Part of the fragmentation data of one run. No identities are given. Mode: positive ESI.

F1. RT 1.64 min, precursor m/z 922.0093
921.9989 100
448.1037 19
705.9225 17
706.2579 13
574.2683 13
584.0596 13
142.9297 13
499.0102 12
910.4675 12
712.1091 11

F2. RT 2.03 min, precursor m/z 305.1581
305.1560 100
201.0032 11
128.9633 11
224.0855 11
96.0179 10
152.0348 9
223.0919 9
149.1315 8
155.0015 8
125.0473 8

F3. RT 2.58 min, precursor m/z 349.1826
349.1790 100
244.0306 14
226.0712 14
288.1357 13
153.0503 13
227.0707 11
211.1211 11
227.0391 10
207.1375 10
232.0936 9

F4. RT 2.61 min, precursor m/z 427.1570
150.0788 100
162.0393 33
136.0540 26
140.0553 19
295.1153 19
167.1207 17
330.1043 16
266.9860 15
281.0565 14
292.1154 14

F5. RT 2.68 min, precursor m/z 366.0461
288.0136 100
316.0167 17
287.9803 16
274.0016 11
227.9907 11
289.0195 8
210.0546 8
204.0226 8
102.0537 7
173.1039 7

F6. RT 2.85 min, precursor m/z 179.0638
179.0618 100
164.0375 78
136.0190 71
108.0040 24
163.0276 23
135.0128 19
177.0489 16
121.0999 13
137.0911 13
150.0014 11

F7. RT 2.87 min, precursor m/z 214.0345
182.0080 100
163.9955 46
165.0024 23
183.0082 6
163.0630 6
211.0586 6
120.0061 6
178.0208 6
141.9592 5
165.9843 5

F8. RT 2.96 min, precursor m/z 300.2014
216.1279 100
202.1044 44
102.0919 32
99.0438 26
256.1941 26
239.1362 24
128.0439 23
115.0322 21
201.0536 20
284.0712 20

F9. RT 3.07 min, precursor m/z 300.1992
202.1073 100
218.9847 89
123.1194 86
216.1217 52
285.0028 51
257.0085 51
298.0853 50
181.1250 45
102.0909 44
208.0589 43

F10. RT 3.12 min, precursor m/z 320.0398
303.0217 100
285.0091 32
105.0675 28
192.0393 24
176.0926 23
257.0014 22
304.0171 22
153.0112 22
158.1204 22
269.1846 21

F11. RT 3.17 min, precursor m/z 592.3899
287.0555 100
288.0540 46
133.0874 40
287.0175 29
330.7381 25
592.3850 20
177.1139 20
327.0320 19
147.1118 18
503.0525 18

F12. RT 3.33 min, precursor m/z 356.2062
137.0604 100
268.1640 79
198.1313 72
339.0935 70
164.0817 68
237.0918 67
324.1878 66
167.0455 65
177.0498 65
207.1656 65

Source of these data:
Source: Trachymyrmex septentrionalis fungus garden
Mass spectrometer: maXis
Study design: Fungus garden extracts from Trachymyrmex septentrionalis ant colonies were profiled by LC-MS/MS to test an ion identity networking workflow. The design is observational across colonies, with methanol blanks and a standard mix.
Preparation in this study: Fungus gardens extracted with dichloromethane:methanol 2:1; UltiMate 3000 UPLC, Kinetex C18 1.7 um 50x2.1 mm column, maXis Q-TOF, ESI positive.
Material: fungus garden
Method: reverse phase C18, ESI positive, maXis Q-TOF
Extract: dichloromethane-methanol 2:1
Latitude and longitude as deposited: 32.55 N, 82.12 W
Project: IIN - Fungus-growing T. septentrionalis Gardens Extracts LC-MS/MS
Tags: Trachymyrmex septentrionalis, Fungus-growing ants
